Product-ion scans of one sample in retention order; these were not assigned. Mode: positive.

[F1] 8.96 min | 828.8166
226.9522 100
184.0722 30
216.9243 27
200.9516 22
352.9026 21
420.8844 13
158.9615 13
294.9384 13
146.9905 12
362.9267 12
378.9217 10
184.0376 8
459.2629 7
443.2693 7
218.9060 7
404.9113 7
354.8901 6
490.7895 6

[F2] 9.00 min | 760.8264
184.0747 100
226.9526 92
216.9227 56
158.9674 28
420.8917 15
218.9159 15
200.9512 13
352.8989 11
185.0749 10
352.8118 9
362.9176 9
336.9265 8
488.8700 8
227.9542 7
490.9366 7
404.8818 7
353.9200 6
294.9238 6

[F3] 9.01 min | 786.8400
184.0750 100
200.9497 33
242.9402 30
310.9349 26
226.9493 22
378.9133 22
158.9681 18
184.0495 17
174.9591 15
185.0730 14
174.9469 14
378.8236 11
243.9427 11
244.9795 10
362.9293 10
320.8635 10
218.9156 9
310.9023 9

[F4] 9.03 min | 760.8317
184.0739 100
226.9526 65
200.9522 22
216.9218 19
218.9218 14
158.9636 14
352.9060 12
420.9004 9
216.8924 7
352.7933 7
284.9358 6
226.9053 5
336.9143 5
420.7865 5
265.1488 4
185.0727 4
134.9971 3
226.8543 3

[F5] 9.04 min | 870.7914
226.9504 100
200.9545 27
158.9659 24
200.9329 15
336.9206 14
174.9527 12
326.8967 12
216.9201 11
378.9158 9
226.9005 9
430.9199 8
462.8557 7
362.9192 7
184.0723 7
270.9824 6
301.1190 6
201.9584 6
294.9393 6

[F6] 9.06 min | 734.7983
226.9507 100
200.9512 77
158.9671 34
184.0778 16
216.9192 15
226.9204 14
362.9296 13
270.9765 9
430.9208 9
599.8922 9
404.9201 8
329.9652 8
326.9010 8
258.9143 7
336.9402 7
268.9621 7
294.9379 7
135.0050 6

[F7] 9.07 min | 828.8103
226.9526 100
216.9208 25
352.9055 22
362.9233 19
420.8895 18
200.9564 17
158.9671 17
218.9142 16
352.8711 15
354.8844 8
146.9837 8
352.8017 8
336.9305 7
404.9285 7
301.2069 7
436.8659 6
421.9094 6
488.8423 6

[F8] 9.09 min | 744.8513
200.9528 100
336.9267 27
226.9529 12
184.0753 10
336.8954 10
158.9632 9
270.9822 8
216.9232 8
404.9226 7
540.8884 6
268.9336 5
201.9586 5
270.9378 5
135.0078 4
204.9230 3
134.9899 3

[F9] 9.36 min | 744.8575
200.9547 100
336.9275 45
226.9526 31
404.9211 11
270.9803 11
158.9638 9
336.8570 8
268.9382 7
472.8911 7
216.9191 6
718.1793 5
202.9620 5
201.9727 4
184.0735 4
524.3659 4
346.9954 3
436.8561 3
741.4999 3

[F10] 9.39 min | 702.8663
226.9521 100
158.9641 24
569.3802 12
362.9273 9
200.9518 9
227.9569 5
569.3162 4
294.9406 4

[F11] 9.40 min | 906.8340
226.9504 100
362.9211 45
158.9624 23
430.9200 21
430.8919 12
294.9392 11
200.9527 11
336.9338 9
431.9130 6
242.9252 5
499.8708 4
498.8982 4
323.1637 4
569.3465 4
339.1661 4
244.9762 4
216.9174 4
556.8453 4

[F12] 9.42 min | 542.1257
200.9542 100
542.1199 67
135.0054 16
226.9498 16
264.2743 9
256.2645 7
265.2630 6
311.2928 6
268.9119 5
283.2899 5
312.2647 5
135.9836 4
216.9190 4
284.2273 4
386.3071 4
134.0220 4
172.0116 4

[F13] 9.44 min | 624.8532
622.0296 100
623.0407 21
226.9518 18
540.0123 17
216.9234 14
158.9660 7
477.9922 6
393.9724 6
541.0181 5
340.3506 5
558.0217 5
413.9722 5
455.9937 5
218.9211 4
622.9708 4
331.9590 4
200.9534 3

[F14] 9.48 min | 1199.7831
1199.7734 100
226.9522 56
430.9179 14
270.9826 12
200.9545 11
294.9389 10
216.9234 9
624.8644 9
158.9569 8
352.8965 8
420.8911 7
650.8700 7
540.8909 6
556.8500 6
219.1683 6
463.2066 6
724.7891 6
227.9655 6

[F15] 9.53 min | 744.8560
200.9523 100
336.9251 32
226.9555 28
270.9798 14
404.9121 14
158.9581 12
184.0765 9
216.9322 7
201.9582 6
216.9097 6
269.9967 5
200.8866 4
472.9151 4
134.9978 4
437.3621 4
265.9326 4
276.8795 4
276.9603 4

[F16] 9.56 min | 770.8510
226.9520 100
158.9647 22
768.1642 19
769.1562 17
767.1545 17
362.9279 14
768.1094 10
200.9431 6
430.9168 6
227.9574 5
200.9592 5
294.9383 4
216.9252 4
184.0750 3

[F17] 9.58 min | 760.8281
226.9525 100
216.9244 62
200.9553 22
158.9642 21
184.0706 19
218.9176 13
352.8941 13
535.1639 13
294.9374 11
420.8900 9
284.9141 8
362.9300 8
355.0721 8
758.2092 7
245.0794 7
286.9108 6
537.1691 6
354.8951 6

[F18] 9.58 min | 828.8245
226.9523 100
216.9226 43
158.9641 20
420.8821 14
218.9207 13
352.8953 12
354.8893 10
404.9157 9
353.9012 9
216.8770 9
200.9360 8
362.9202 8
294.9367 8
826.1231 8
200.9627 7
430.9065 5
488.8632 5
135.0034 5

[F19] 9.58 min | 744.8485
200.9514 100
336.9305 27
226.9539 21
270.9809 11
216.9195 9
135.0061 8
268.9397 8
404.9374 7
242.9468 5
742.5744 4
158.9636 4
472.8875 4
268.8426 4
217.9120 4
227.9608 3
201.9550 3
298.0143 3

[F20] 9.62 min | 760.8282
226.9516 100
216.9225 66
158.9624 23
218.9216 22
184.0753 20
420.8819 17
200.9454 17
352.8950 12
294.9385 11
623.5052 10
422.8769 9
336.9182 9
362.9125 9
353.8922 9
354.8869 7
286.9103 7
299.0610 7
219.0007 6

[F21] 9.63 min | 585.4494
585.4471 100
226.9509 20
200.9507 15
529.3838 10
244.9776 8
451.2601 7
216.9223 6
176.0660 6
530.3826 6
384.7722 5
190.9245 5
269.3196 5
388.2691 5
242.8539 5
158.9630 5
176.9938 5
134.9844 5

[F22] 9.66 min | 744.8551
200.9524 100
336.9195 26
226.9530 22
404.9122 16
270.9814 10
158.9691 10
216.9267 4
294.9343 4
201.9518 4
472.8517 3
572.8426 3
472.9059 3

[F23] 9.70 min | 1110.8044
226.9523 100
430.9092 42
362.9282 28
498.8978 20
566.8972 17
158.9717 17
634.8696 13
404.9104 12
294.9331 10
336.9395 10
362.8716 9
530.8702 9
472.8813 8
216.9014 7
702.8531 7
226.9035 7
566.8173 7
394.8841 7

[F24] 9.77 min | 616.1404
616.1411 100
357.0667 15
299.0573 13
241.0936 12
239.0987 11
167.0631 10
216.9236 10
287.0093 10
168.0594 9
356.0724 9
286.0121 8
420.9900 7
226.9481 7
216.9017 7
358.0707 7
200.9592 6
359.0686 6
300.0533 5

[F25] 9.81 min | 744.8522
200.9521 100
336.9283 26
226.9517 14
404.9165 10
270.9714 7
685.4438 6
135.0031 6
378.9233 5
685.4030 5
405.9230 4
686.4334 3
158.9629 3
161.0234 3
300.0378 3

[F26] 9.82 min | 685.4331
685.4326 100

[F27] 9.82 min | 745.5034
200.9533 100
336.9247 46
226.9525 22
270.9836 13
404.9223 12
135.0053 10
685.4387 10
158.9577 8
268.9342 7
216.9306 7
201.9627 6
270.9484 5
265.9595 4
270.0104 4
276.0160 4
352.8940 4
417.0305 4
172.0350 4

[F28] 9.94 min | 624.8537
622.0309 100
216.9229 34
226.9521 33
623.0294 25
540.0146 19
158.9690 14
200.9554 11
247.9298 7
415.9688 6
393.9741 5
125.9950 5
557.9884 4
475.9865 4
351.9651 4
477.9858 4
621.8516 4
176.0621 3
353.9618 3

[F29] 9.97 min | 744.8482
200.9531 100
226.9522 32
336.9261 29
270.9810 13
268.9573 7
404.9024 5
134.9920 5
362.9093 5
158.9580 5
265.9632 5
202.9596 4
216.9179 4
201.9553 3
685.4533 3
352.9005 3
684.5027 3

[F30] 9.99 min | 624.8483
622.0227 100
226.9502 28
216.9177 23
158.9637 17
540.0044 17
539.9882 16
623.0421 14
200.9516 14
218.9219 13
475.9947 9
623.0004 7
541.0065 7
341.3529 6
557.9962 6
331.9579 5
621.8654 5
415.9636 5
227.9509 4

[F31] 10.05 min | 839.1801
226.9527 100
839.1786 67
362.9257 28
430.9144 20
294.9418 15
158.9645 11
498.9094 5
227.9542 4

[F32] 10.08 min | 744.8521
200.9533 100
226.9550 29
336.9249 25
270.9726 14
158.9660 9
404.9142 9
135.0023 8
201.9601 7
227.9663 4
472.9016 4
268.9576 3
447.8987 3

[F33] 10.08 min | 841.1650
226.9537 100
362.9249 33
430.9129 16
839.1705 11
158.9670 10
841.1594 10
294.9356 9
363.9289 6
200.9521 5
227.9548 5
498.8932 4
336.9386 3

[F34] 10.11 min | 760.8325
226.9518 100
216.9188 42
218.9223 24
200.9543 19
352.8961 17
420.8995 15
158.9674 14
420.8618 9
226.9044 8
158.9450 7
336.9252 7
289.0970 6
228.9568 6
354.8929 6
420.8177 5
430.9174 5
184.0743 4
362.9182 4

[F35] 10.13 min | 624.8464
622.0259 100
226.9529 36
216.9268 26
158.9662 23
623.0273 21
540.0166 16
200.9487 14
477.9836 10
622.9797 7
218.9240 7
413.9803 6
475.9917 5
541.0021 5
478.9694 5
558.0088 4
415.9363 4
621.8939 4
621.8420 4

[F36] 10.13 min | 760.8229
226.9521 100
216.9262 39
158.9673 37
200.9542 17
226.9154 14
352.8957 11
420.8466 10
354.8957 9
218.9269 9
362.9272 8
420.8800 7
566.8931 7
217.9336 6
353.9084 6
228.9538 5
362.9112 5
284.9055 5
184.0687 5

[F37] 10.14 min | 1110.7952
226.9532 100
430.9159 81
362.9310 55
498.9044 33
566.8907 28
158.9544 14
702.8738 14
634.8541 11
702.8470 10
431.9190 9
294.9379 8
472.9172 8
472.8730 7
134.9953 7
270.9662 7
770.8597 7
404.9183 6
431.8506 6

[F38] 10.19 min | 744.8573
200.9518 100
336.9254 29
226.9518 29
158.9638 13
135.0051 9
270.9855 9
404.9169 8
201.9601 8
269.9943 6
268.9503 4
337.9224 4
268.9756 4
271.9613 4
403.0947 4
469.3306 4
216.9298 4
268.9277 3
271.9888 3

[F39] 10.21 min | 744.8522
200.9521 100
226.9484 51
336.9253 49
404.9193 11
270.9847 9
404.8943 9
135.0012 8
270.9626 7
200.8862 6
420.8981 6
472.8851 6
184.0773 5
156.9975 5
201.9478 5
269.9947 5
406.9320 5
158.9557 4
266.9890 4

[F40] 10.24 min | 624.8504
622.0243 100
226.9501 33
216.9242 29
623.0333 24
158.9652 19
539.9997 17
200.9569 11
218.9214 10
621.9189 9
477.9853 9
340.3602 7
413.9734 7
393.9726 7
455.9809 6
135.0049 4
622.9019 4
457.9966 4
311.2965 4

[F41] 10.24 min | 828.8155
226.9508 100
216.9245 40
218.9202 28
352.8969 26
158.9627 24
200.9521 17
294.9432 16
362.9295 12
354.9042 10
336.9175 10
430.8993 9
420.8784 8
284.9122 7
336.8680 6
488.8742 6
228.9527 5
598.8369 5
135.0033 5

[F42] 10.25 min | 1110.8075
226.9522 100
430.9139 81
362.9235 42
498.8905 26
634.8729 24
566.8878 23
294.9418 17
702.8591 14
158.9626 14
226.9082 14
770.8492 11
431.9255 9
566.8234 7
218.9220 7
336.9062 7
270.9804 7
498.8177 7
635.8688 7

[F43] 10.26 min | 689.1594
689.1592 100
361.0250 15
359.0274 13
226.9481 11
686.4421 9
360.0300 9
239.0957 9
301.0588 8
240.1017 7
216.9239 6
685.4386 6
226.0444 6
357.0732 6
687.4355 6
167.0603 5
225.0479 5
241.0948 5
362.0276 5

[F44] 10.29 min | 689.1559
689.1594 100
226.9508 22
239.0966 19
686.4395 17
685.4466 17
216.9188 13
361.0249 13
158.9683 12
167.0600 10
360.0264 10
687.4362 8
299.0573 8
241.0916 8
357.0549 7
431.0877 7
285.0075 7
431.0703 6
362.0164 6

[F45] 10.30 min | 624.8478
622.0297 100
226.9533 27
623.0255 21
216.9218 18
540.0097 14
200.9503 12
158.9653 11
477.9930 8
475.9944 7
558.0152 7
218.9292 4
331.9301 4
217.9411 3
455.9806 3
247.9396 3
340.3463 3
621.8280 3

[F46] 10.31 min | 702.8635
226.9506 100
158.9649 26
362.9232 11
294.9377 6
227.9504 4

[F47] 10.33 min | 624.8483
622.0274 100
226.9499 32
216.9219 22
623.0279 20
158.9673 18
558.0138 11
539.9981 11
200.9534 11
621.9178 9
218.9227 8
415.9668 6
475.9807 6
477.9814 6
455.9952 6
476.0085 6
622.9473 5
393.9629 5
557.9774 5

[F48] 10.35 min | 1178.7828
226.9541 100
430.9098 79
566.8883 43
362.9299 38
498.8930 33
702.8491 19
634.8675 14
200.9515 13
294.9272 10
158.9671 10
216.9263 10
702.9155 9
499.9116 9
770.8243 9
158.9529 9
312.0026 8
430.8239 8
431.9076 7

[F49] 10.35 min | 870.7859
226.9498 100
362.9293 29
158.9661 28
200.9580 22
294.9389 21
430.9227 18
135.0083 14
420.8904 12
270.9812 11
336.9158 10
265.9450 9
498.8973 8
868.2086 8
256.9700 7
394.8724 7
474.9525 6
200.9336 6
326.8703 5

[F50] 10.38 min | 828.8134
226.9507 100
216.9242 40
352.8983 17
158.9599 16
420.8788 11
294.9388 9
218.9138 9
362.9256 9
200.9584 8
354.8424 7
336.9215 7
354.9007 6
362.8898 6
422.8831 6
284.9170 6
472.9191 5
226.8981 5
430.8824 5

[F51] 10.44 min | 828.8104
226.9501 100
216.9245 43
200.9513 24
362.9267 23
420.8865 22
352.8958 17
422.8767 10
158.9595 9
218.9141 9
404.9202 8
430.9159 8
420.8244 7
336.9271 7
354.8769 6
556.8624 5
270.9763 5
488.8825 5
285.9240 5

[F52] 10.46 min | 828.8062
226.9530 100
216.9232 30
430.8968 15
352.8963 14
362.9251 14
200.9532 13
420.8830 11
158.9644 11
218.9232 8
294.9391 7
270.9853 7
421.8964 6
437.1752 6
354.8857 5
217.9232 5
336.9288 5
227.9516 5
216.8859 4

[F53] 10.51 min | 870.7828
226.9509 100
362.9169 21
158.9651 18
294.9366 15
226.9156 15
430.9134 15
404.9324 7
270.9619 6
336.9158 6
200.9480 6
394.8569 6
326.9001 5
498.9139 5
394.9749 4
216.9229 4
270.9859 4
352.9110 4
218.9149 4

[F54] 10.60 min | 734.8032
226.9526 100
158.9645 29
362.9255 16
200.9505 10
268.9548 8
691.5215 7
336.9266 7
430.9153 5
227.9546 5
294.9492 5
669.4988 4
174.9496 4
256.9494 4
396.8719 4
190.9100 4
218.9082 4
327.2202 4
258.9560 3

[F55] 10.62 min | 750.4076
709.3762 100
711.3788 54
710.3828 42
226.9533 19
712.3793 13
216.9213 10
135.0003 9
158.9644 7
270.9807 6
693.3504 6
710.2908 6
200.9473 6
712.3289 5
352.9251 5
709.2574 5
710.2477 4
393.3228 4
343.2201 4

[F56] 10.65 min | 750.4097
709.3884 100
711.3739 59
710.3853 41
226.9534 41
711.3099 24
270.9777 20
216.9223 18
134.9987 15
158.9681 15
712.3815 13
362.9269 11
750.4150 10
218.9263 9
200.9618 8
272.0310 7
410.8637 7
200.9245 6
693.3319 6

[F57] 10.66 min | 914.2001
914.2001 100
226.9518 62
158.9629 25
336.9279 21
200.9512 20
430.9084 14
362.9264 10
243.9466 8
268.9428 8
216.9198 7
404.8725 7
301.9974 6
162.0480 6
437.1789 6
582.8868 6
587.5205 6
488.1859 5
204.2108 5

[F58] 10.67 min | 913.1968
913.2029 100
226.9517 53
336.9229 20
158.9632 14
200.9522 12
430.9077 9
270.9565 8
243.9249 7
362.9240 6
373.0950 6
404.9206 6
228.9617 6
216.9228 6
587.5527 6
363.9248 5
357.0619 5
498.9084 5
227.9533 5

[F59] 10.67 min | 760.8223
226.9511 100
216.9243 24
352.8970 21
158.9655 20
218.9189 17
200.9549 16
294.9375 11
362.9226 10
336.9376 9
226.9100 9
270.9830 8
135.0034 8
284.9233 7
284.9036 7
422.8911 7
184.0562 6
420.8851 5
175.0339 5

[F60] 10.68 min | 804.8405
226.9518 100
430.9217 27
362.9256 24
294.9404 18
227.9494 11
158.9677 10
430.8930 10
362.8796 8
200.9556 7
270.9712 7
566.8290 6
394.8728 6
566.8838 6
271.9760 6
200.9283 5
325.9740 5
634.8764 5
598.8546 5

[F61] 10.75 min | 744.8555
200.9533 100
336.9227 52
270.9774 50
226.9506 32
404.9119 25
472.9005 19
158.9669 17
472.8638 11
540.8929 10
268.9360 10
338.9352 9
265.9599 8
336.8574 8
362.9263 8
270.9446 7
269.9782 6
270.8908 6
271.9786 6

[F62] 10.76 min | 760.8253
226.9534 100
216.9250 47
200.9533 22
352.8950 20
158.9666 16
218.9187 12
226.8966 9
354.8750 8
362.9253 8
228.9407 7
420.8818 6
265.9134 5
406.9455 5
227.9495 5
353.9103 5
294.9178 5
159.0097 4
216.8659 4

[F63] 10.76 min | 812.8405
200.9501 100
226.9522 40
336.9305 38
270.9773 33
184.0800 15
158.9667 14
472.9025 14
404.9169 13
216.9185 8
134.9895 7
269.9965 6
294.9464 6
135.0131 5
404.8862 5
307.9079 5
312.8894 5
312.9632 5
294.0046 5

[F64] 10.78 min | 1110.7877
226.9530 100
430.9153 98
498.8964 55
362.9240 54
702.8713 39
294.9404 29
566.9004 29
158.9652 21
634.8755 16
635.8873 14
770.8593 12
431.9181 11
634.8299 10
363.9343 9
270.9731 9
472.8707 9
465.1847 9
706.9107 9

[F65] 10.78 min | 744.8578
200.9509 100
336.9250 50
270.9747 35
226.9531 33
404.9208 28
362.9269 11
472.8764 8
269.9923 8
135.0059 8
294.9372 8
338.9630 8
540.9006 7
474.8916 6
158.9516 6
362.8948 5
337.9292 5
406.9596 5
401.9455 5

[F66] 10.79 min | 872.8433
226.9525 100
362.9234 40
430.9191 31
158.9583 15
566.8904 14
270.9837 12
294.9383 12
498.9041 8
336.9252 7
464.9032 6
430.8710 6
498.8733 5
312.0367 5
216.9224 5
227.9544 5
540.8647 4
354.8905 4
472.9107 4

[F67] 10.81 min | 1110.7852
226.9500 100
430.9149 87
498.9021 60
362.9243 56
566.8867 31
158.9655 26
294.9283 25
634.8784 19
702.8700 18
431.9119 15
770.8629 11
838.8520 9
499.8963 8
430.8253 7
420.8921 7
336.9213 7
432.9018 7
702.7490 6

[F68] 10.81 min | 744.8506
200.9525 100
226.9530 49
336.9279 44
270.9796 25
135.0079 14
270.9529 13
268.9428 10
158.9644 10
404.9145 9
472.8821 7
134.0196 6
336.8577 5
401.9329 5
294.9362 5
377.2432 5
447.9621 5
338.9623 5
252.9673 4

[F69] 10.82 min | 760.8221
226.9521 100
216.9211 46
158.9652 30
200.9535 22
218.9201 15
336.9241 15
352.8868 15
226.9018 10
420.8666 9
270.9766 8
135.0090 8
354.8896 6
176.0674 6
362.9360 6
421.9189 6
217.9327 5
216.8696 5
619.4377 5

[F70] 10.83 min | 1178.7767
226.9513 100
430.9074 54
566.8844 36
498.8982 34
362.9266 29
634.8760 28
566.8474 20
158.9643 17
702.8346 12
227.9476 9
431.9304 8
838.8237 7
635.8879 7
294.8878 7
294.9269 7
770.8777 7
499.8895 7
770.8342 6

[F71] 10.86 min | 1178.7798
430.9099 100
226.9503 71
362.9255 67
498.8944 52
634.8792 44
566.8912 41
702.8625 33
430.8525 14
158.9683 13
770.8525 12
567.9059 12
566.8053 12
838.8610 11
294.9385 10
634.8056 9
499.8843 8
838.8127 7
787.8401 7

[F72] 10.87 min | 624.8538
622.0264 100
226.9528 30
540.0079 19
623.0178 17
621.9529 15
216.9208 13
158.9677 13
200.9525 10
413.9742 7
475.9967 7
226.9257 7
621.8981 6
621.8403 6
218.9210 5
539.8233 4
294.9283 4
395.9509 4
477.9955 4

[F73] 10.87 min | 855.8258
226.9504 100
243.9344 27
430.9153 19
447.9008 18
158.9685 18
362.9328 18
200.9512 12
312.0478 8
378.9084 8
227.9551 8
311.9274 7
228.9588 6
311.9509 6
514.9095 6
270.9781 6
311.9933 5
379.9196 5
135.0053 5

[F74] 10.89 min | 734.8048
226.9519 100
362.9286 22
158.9680 20
200.9529 14
430.9093 10
498.8922 7
270.9616 5
243.9421 5
392.8857 5
226.8661 4
244.9761 4
256.0010 4
294.9435 3
371.1818 3
258.0327 3
324.9444 3

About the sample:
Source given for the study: animalia
Acquired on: maXis
Preparation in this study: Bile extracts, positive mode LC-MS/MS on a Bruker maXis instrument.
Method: positive mode LC-MS/MS, maXis
Material: bile
Title: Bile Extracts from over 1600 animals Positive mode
